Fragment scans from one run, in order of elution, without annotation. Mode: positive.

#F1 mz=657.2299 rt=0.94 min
Intense at m/z 188.0707.
Moderate at m/z 189.0747, 205.0975.
Faint at m/z 146.0597, 159.0893, 206.0994, 291.0820.

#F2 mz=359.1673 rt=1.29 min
Intense at m/z 147.0445.
Moderate at m/z 119.0481, 148.0461.
Faint at m/z 105.0350, 127.0420, 163.0420, 181.0477, 303.0910, 359.1664.

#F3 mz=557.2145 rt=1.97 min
Intense at m/z 231.1134.
Moderate at m/z 158.0965, 214.0872, 232.1153.
Faint at m/z 147.0448, 159.1015, 168.0830, 185.1098, 188.0706, 215.0888.

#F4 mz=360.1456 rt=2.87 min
Intense at m/z 191.0706.
Moderate at m/z 123.0436, 147.0453, 190.0877, 208.0981.
Faint at m/z 148.0468, 163.0750, 165.0582, 179.0674, 192.0747.

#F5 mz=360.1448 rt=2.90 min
Intense at m/z 191.0714, 208.0973.
Moderate at m/z 123.0458, 147.0448, 190.0873, 192.0748.
Faint at m/z 163.0762, 177.0532, 178.0574, 203.0705.

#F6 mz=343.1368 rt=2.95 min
Intense at m/z 343.1364.
Faint at m/z 70.0667, 147.0429, 187.1077, 229.1224.

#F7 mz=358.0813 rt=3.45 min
Intense at m/z 147.0436.
Moderate at m/z 119.0483.
Faint at m/z 86.0956, 91.0545, 141.1036, 148.0471, 185.0823, 215.0512, 299.1528, 300.1587.

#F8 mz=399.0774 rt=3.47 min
Intense at m/z 303.0503.
Moderate at m/z 158.9969, 177.0087, 201.0083, 219.0184, 237.0280, 304.0532, 377.0213.
Faint at m/z 310.2010, 395.0303.

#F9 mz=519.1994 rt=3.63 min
Intense at m/z 177.0539, 204.0667.
Moderate at m/z 145.0276, 365.0554.
Faint at m/z 120.0796, 147.0438, 178.0588, 205.0699, 219.1058, 301.1197.

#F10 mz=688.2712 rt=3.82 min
Intense at m/z 325.1196, 494.1937.
Moderate at m/z 147.0422, 166.0881, 303.0523, 326.1241, 472.0956, 495.1950, 686.2079.
Faint at m/z 329.1182.

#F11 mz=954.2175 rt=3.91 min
Intense at m/z 177.0545, 339.1088, 655.1831.
Moderate at m/z 303.0500, 321.0957, 340.1108, 656.1868, 671.1510.
Faint at m/z 487.1007, 672.1544.

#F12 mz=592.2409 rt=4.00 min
Intense at m/z 486.1992, 592.2403.
Moderate at m/z 148.0617, 487.2015.
Faint at m/z 107.0479, 137.0600, 202.1088, 220.1188, 311.1291, 488.2044.

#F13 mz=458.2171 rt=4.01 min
Intense at m/z 381.1342.
Moderate at m/z 369.1346, 382.1372, 399.1454.
Faint at m/z 277.0869, 309.1127, 366.1088, 370.1379, 400.1487, 458.2191.

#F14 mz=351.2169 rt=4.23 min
Intense at m/z 164.0704.
Moderate at m/z 122.0611, 136.0757, 182.0812.
Faint at m/z 131.0884, 137.0771, 147.1160, 165.0734, 177.0094.

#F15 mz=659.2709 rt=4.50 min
Intense at m/z 195.0659, 207.0654.
Moderate at m/z 147.0434, 179.0697, 403.1439, 597.2026, 656.2661.
Faint at m/z 196.0714, 474.1693, 657.2750.

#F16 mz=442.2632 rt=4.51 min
Intense at m/z 439.2296.
Moderate at m/z 440.2340.
Faint at m/z 277.1751.

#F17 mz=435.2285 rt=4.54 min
Intense at m/z 270.1125, 376.1552.
Moderate at m/z 164.0706, 377.1585.
Faint at m/z 107.0488, 120.0429, 180.1010, 226.0872, 271.1179, 380.1490.

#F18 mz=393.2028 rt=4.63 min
Intense at m/z 208.0968, 255.1136.
Moderate at m/z 166.0871, 180.1008, 226.1053.
Faint at m/z 138.0553, 152.0689, 227.1143, 241.0979, 283.1062.

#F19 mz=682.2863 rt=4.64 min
Intense at m/z 221.0809.
Moderate at m/z 207.0654, 682.2856.
Faint at m/z 147.0439, 179.0705, 208.0690, 222.0838, 403.1427, 623.2128, 624.2170.

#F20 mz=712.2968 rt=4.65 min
Intense at m/z 251.0918.
Moderate at m/z 207.0659.
Faint at m/z 147.0437, 175.0396, 179.0703, 208.0687, 252.0952, 403.1395, 653.2201, 712.2960.

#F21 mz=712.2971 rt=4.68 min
Intense at m/z 251.0925.
Moderate at m/z 207.0656.
Faint at m/z 147.0436, 179.0700, 252.0953, 253.1000, 403.1408, 653.2200, 712.2941.

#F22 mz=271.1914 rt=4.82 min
Intense at m/z 153.0181.
Moderate at m/z 119.0493, 147.0446.
Faint at m/z 107.0505, 123.0417, 154.0201.

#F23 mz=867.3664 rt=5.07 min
Intense at m/z 712.2701, 744.2972.
Moderate at m/z 236.0934, 550.2184, 713.2730, 745.2983.
Faint at m/z 462.1714, 582.2433, 714.2730, 746.3062.

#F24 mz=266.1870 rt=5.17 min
Intense at m/z 114.0661.
Moderate at m/z 140.1422, 266.1859.
Faint at m/z 115.0693, 153.1302, 196.1131, 238.1894.

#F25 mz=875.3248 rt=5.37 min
Intense at m/z 137.0595, 285.1138, 297.1125, 321.1130.
Moderate at m/z 161.0602, 335.1269, 445.1654, 767.2838, 768.2881, 779.2827.

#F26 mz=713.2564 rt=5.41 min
Intense at m/z 137.0589, 285.1123, 337.1079, 351.1228.
Moderate at m/z 297.1130, 333.1126, 339.1196, 617.2192, 623.2267, 635.2277.

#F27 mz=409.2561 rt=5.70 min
Intense at m/z 409.2550.
Faint at m/z 407.2452.

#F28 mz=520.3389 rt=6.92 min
Intense at m/z 184.0729.
Faint at m/z 104.1093, 146.9826, 313.2759, 337.2708, 338.2755, 459.2554, 462.2331, 502.3413, 520.3411.

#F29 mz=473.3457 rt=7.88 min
Intense at m/z 473.3455.
Faint at m/z 174.9436.

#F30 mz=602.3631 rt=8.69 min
Intense at m/z 602.3674.
Moderate at m/z 309.2806.
Faint at m/z 310.2831, 365.1033.

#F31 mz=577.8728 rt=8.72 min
Intense at m/z 309.2794.
Moderate at m/z 310.2813.
Faint at m/z 123.1177.

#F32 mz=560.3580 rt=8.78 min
Intense at m/z 560.3538.
Moderate at m/z 309.2776, 310.2818.

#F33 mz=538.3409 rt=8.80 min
Intense at m/z 538.3409.
Moderate at m/z 309.2788.
Faint at m/z 133.0866, 203.0550, 310.2818, 365.1125, 535.3359.

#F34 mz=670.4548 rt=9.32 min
Intense at m/z 670.4542.
Faint at m/z 117.0901, 365.1047, 621.4166, 622.0456.

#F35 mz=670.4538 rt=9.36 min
Intense at m/z 670.4572.
Faint at m/z 365.1065, 667.4039.

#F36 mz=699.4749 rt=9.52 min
Intense at m/z 699.4772.
Faint at m/z 95.0850, 365.0915, 365.1209, 573.4913, 574.4926, 575.5059, 577.5240, 578.5170.

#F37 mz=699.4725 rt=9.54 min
Intense at m/z 699.4773.
Moderate at m/z 577.5191.
Faint at m/z 365.1096, 447.2948, 575.4909, 578.5238.

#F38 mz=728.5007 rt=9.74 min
Intense at m/z 728.4969.
Moderate at m/z 148.9984, 603.5358, 604.5377.
Faint at m/z 339.2909, 599.5021, 600.5131, 601.5223, 605.5457, 725.5092.

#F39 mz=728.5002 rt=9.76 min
Intense at m/z 603.5352, 728.4949.
Moderate at m/z 148.9988, 604.5383.
Faint at m/z 265.2561, 337.1003, 599.4966, 601.5168, 605.5455, 725.5150.

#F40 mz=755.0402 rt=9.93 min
Intense at m/z 148.9961, 184.0735, 751.5191, 752.5284.
Moderate at m/z 117.0900, 233.1756, 447.2984, 604.5465, 625.5088, 626.5206.

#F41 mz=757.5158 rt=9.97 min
Intense at m/z 757.5200.
Moderate at m/z 184.0738.
Faint at m/z 117.0901, 186.1237, 365.1038, 447.2886, 575.5068, 755.4344.

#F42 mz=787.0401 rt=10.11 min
Intense at m/z 787.0403.
Moderate at m/z 184.0733.
Faint at m/z 185.0777, 505.3357, 563.3752, 603.5283, 621.4366, 783.4821, 785.4614, 785.5286.

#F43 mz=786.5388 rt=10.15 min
Intense at m/z 786.5380.
Faint at m/z 157.1027, 175.1338, 184.0723, 335.2595, 365.1079, 389.2523, 447.2985, 505.3395, 783.4764.

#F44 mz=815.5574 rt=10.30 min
Intense at m/z 815.5611.
Faint at m/z 184.0739, 186.1250, 233.1762, 337.1118, 365.1031, 389.2514, 505.3269, 563.3787, 621.4134.

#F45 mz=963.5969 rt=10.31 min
Intense at m/z 963.5989.
Faint at m/z 190.8951, 365.1058, 681.3461.

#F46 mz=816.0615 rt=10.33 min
Intense at m/z 816.0610.
Faint at m/z 175.1329, 184.0760, 389.2488, 447.2921, 505.3414, 563.3727, 621.4203, 814.4965, 814.5508.

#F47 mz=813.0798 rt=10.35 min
Intense at m/z 117.0910, 365.1058, 505.3349, 563.3746, 685.6145.
Moderate at m/z 137.1019, 284.8166, 621.4118, 737.4983, 795.5349.

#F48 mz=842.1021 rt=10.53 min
Intense at m/z 563.3807, 659.6029, 701.6433, 702.6532.
Moderate at m/z 157.1065, 157.1246, 365.1071, 447.2915, 505.3304, 621.4173.

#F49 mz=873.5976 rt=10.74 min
Intense at m/z 873.6017.
Faint at m/z 99.0818, 117.0906, 175.1316, 186.1248, 190.9020, 365.1078, 447.2941, 505.3327, 737.5140.

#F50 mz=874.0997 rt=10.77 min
Intense at m/z 874.1047.
Faint at m/z 190.9023, 233.1792, 313.1966, 365.1053, 447.2949, 505.3316, 563.3708, 679.4600, 795.5375.

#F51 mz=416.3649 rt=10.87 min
Intense at m/z 151.0753.
Moderate at m/z 152.0800, 191.1067, 416.3653.
Faint at m/z 80.9474, 150.0670, 164.0845, 177.0921, 192.1093, 205.1201.

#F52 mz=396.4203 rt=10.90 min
Intense at m/z 396.4222.
Moderate at m/z 144.1387.

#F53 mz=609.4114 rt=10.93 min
Intense at m/z 609.4100.
Faint at m/z 117.0903, 203.0531, 310.3112, 409.2655, 607.5246.

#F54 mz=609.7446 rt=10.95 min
Intense at m/z 609.7460.
Faint at m/z 203.0526, 280.2672, 313.2731, 389.2541, 447.2957, 563.3620.

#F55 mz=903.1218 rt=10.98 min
Intense at m/z 903.1244.
Faint at m/z 99.0806, 365.1017, 389.2444, 505.3391, 563.3770, 621.4214, 679.4611, 737.4969, 901.6054.

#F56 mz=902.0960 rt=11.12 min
Intense at m/z 902.0973.
Faint at m/z 164.0092, 190.9035, 417.2413, 533.3306, 591.3707, 649.4089, 736.4875, 765.4942, 823.5511.

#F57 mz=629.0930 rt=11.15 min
Intense at m/z 629.0920.
Faint at m/z 190.9028, 313.1959, 365.1088, 371.2465, 380.2569, 438.2842, 496.8240, 563.3743, 627.4968.

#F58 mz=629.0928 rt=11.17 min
Intense at m/z 629.0935.
Faint at m/z 371.2413, 380.2425, 389.2584, 409.2671, 438.2821, 447.2957, 467.3091, 563.3804, 621.4105.

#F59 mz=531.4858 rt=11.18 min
Intense at m/z 531.4891.
Moderate at m/z 203.0544, 365.1056.
Faint at m/z 185.0444.

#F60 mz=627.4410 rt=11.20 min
Intense at m/z 624.0331.
Moderate at m/z 117.0908, 313.2003, 438.2838, 447.2965, 496.3329, 496.8434, 621.4158, 624.3810, 625.0391.

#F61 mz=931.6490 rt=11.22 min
Intense at m/z 931.6418.
Faint at m/z 157.1062, 175.1335, 365.1098, 389.2516, 505.3355, 621.4218, 622.4182, 637.4747, 679.4374.

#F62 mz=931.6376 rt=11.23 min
Intense at m/z 931.6426.
Faint at m/z 117.0913, 175.1307, 365.1078, 621.4161, 637.4844, 679.4603, 795.5385, 853.5900, 929.1497.

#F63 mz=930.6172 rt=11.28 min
Intense at m/z 930.6153.
Faint at m/z 87.0450, 99.0806, 365.1044, 417.2400, 533.3329, 649.4075, 707.4531, 765.4686, 881.5649.

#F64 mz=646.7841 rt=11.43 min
Intense at m/z 117.0902, 365.1038, 389.2590, 409.2691, 563.3785, 621.4212.
Moderate at m/z 203.0533, 233.1717, 447.2955, 505.3393.

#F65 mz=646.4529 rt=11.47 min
Intense at m/z 313.2016, 365.1087, 389.2427, 438.2857, 447.2825, 505.3267, 563.3809, 621.4193, 632.0827.
Moderate at m/z 409.2672.

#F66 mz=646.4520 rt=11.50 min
Intense at m/z 313.2001, 380.2409, 409.2656, 417.2464, 447.2926, 467.3005, 505.3438, 621.4232, 622.4344, 632.0814.

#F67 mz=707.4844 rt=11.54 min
Intense at m/z 639.4962.
Moderate at m/z 640.4995.
Faint at m/z 641.5038.

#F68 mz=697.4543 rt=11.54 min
Intense at m/z 639.4971.
Moderate at m/z 640.4987.
Faint at m/z 80.9477, 82.9441, 641.4954.

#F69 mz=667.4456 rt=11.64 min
Intense at m/z 667.4495.
Faint at m/z 311.2985, 365.1100, 389.2584, 447.2938, 496.3323, 505.3269, 651.4331, 651.7669, 652.1130.

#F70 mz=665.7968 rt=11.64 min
Intense at m/z 175.1355, 311.2949, 365.1040, 409.2633, 438.2776, 447.2981, 452.2806, 651.4291, 651.7705, 663.4346.

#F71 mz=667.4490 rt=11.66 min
Intense at m/z 667.4497.
Faint at m/z 365.1069, 389.2498, 423.2673, 447.2976, 496.8306, 563.3787, 591.3749, 651.4348, 652.0950.

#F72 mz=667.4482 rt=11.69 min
Intense at m/z 667.4502.
Faint at m/z 365.1043, 389.2494, 447.2904, 452.2893, 505.3367, 510.3296, 533.3384, 651.4240, 651.7691.

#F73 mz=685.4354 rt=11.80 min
Intense at m/z 685.4353.

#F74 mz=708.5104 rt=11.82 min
Intense at m/z 495.2676, 551.3290, 607.3926, 663.4539.
Moderate at m/z 496.2688, 552.3317, 608.3926, 664.4560.
Faint at m/z 553.3365, 665.4647.

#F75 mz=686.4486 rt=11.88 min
Intense at m/z 686.4488.
Faint at m/z 417.2566, 475.2847, 533.3321, 649.4031, 670.7772, 671.1140, 671.4579, 671.7822, 683.4406.

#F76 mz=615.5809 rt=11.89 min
Intense at m/z 615.5800.
Faint at m/z 615.4668.

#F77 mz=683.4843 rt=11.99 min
Intense at m/z 615.4962.
Moderate at m/z 616.4995.
Faint at m/z 90.9764, 409.2648, 438.7969, 467.3008, 617.5059, 618.5201, 621.4214, 670.7776.

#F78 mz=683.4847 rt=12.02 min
Intense at m/z 615.4965.
Moderate at m/z 616.5004.
Faint at m/z 90.9764, 176.1438, 380.2426, 409.2719, 409.7754, 438.2840, 467.8092, 617.5050.

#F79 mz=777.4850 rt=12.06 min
Intense at m/z 641.5110.
Moderate at m/z 642.5173.
Faint at m/z 158.9626, 643.5148.

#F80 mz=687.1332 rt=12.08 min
Intense at m/z 687.1364.
Faint at m/z 389.2513, 409.7670, 438.2921, 447.3007, 525.3551, 615.4995, 616.5005, 679.4509, 685.4377.

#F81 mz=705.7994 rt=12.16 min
Intense at m/z 641.5117, 705.8007.
Moderate at m/z 642.5163, 703.5453.
Faint at m/z 365.1047, 475.2985, 481.3061, 510.3328, 533.3290, 690.1331.

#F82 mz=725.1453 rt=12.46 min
Intense at m/z 725.1429.
Moderate at m/z 148.9986, 452.2904.
Faint at m/z 158.9648, 365.1043, 481.3019, 577.5123, 599.4962, 685.4236, 710.1446.

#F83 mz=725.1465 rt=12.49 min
Intense at m/z 725.1478.
Faint at m/z 148.9973, 394.2410, 525.3491, 578.5236, 599.4998, 685.4324, 706.1363, 709.4789, 723.4928.

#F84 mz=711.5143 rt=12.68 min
Intense at m/z 643.5280, 644.5316.
Faint at m/z 90.9770, 327.2313, 643.3616, 645.5345, 646.5305.

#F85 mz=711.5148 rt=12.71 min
Intense at m/z 643.5283.
Moderate at m/z 644.5287.
Faint at m/z 90.9777, 645.5367.

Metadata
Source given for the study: food metagenome
Instrument: maXis
Method: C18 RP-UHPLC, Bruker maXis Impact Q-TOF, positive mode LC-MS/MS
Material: food and beverage
Extract: ethanol
Title: Global Foodomics dataset 3500
Accession: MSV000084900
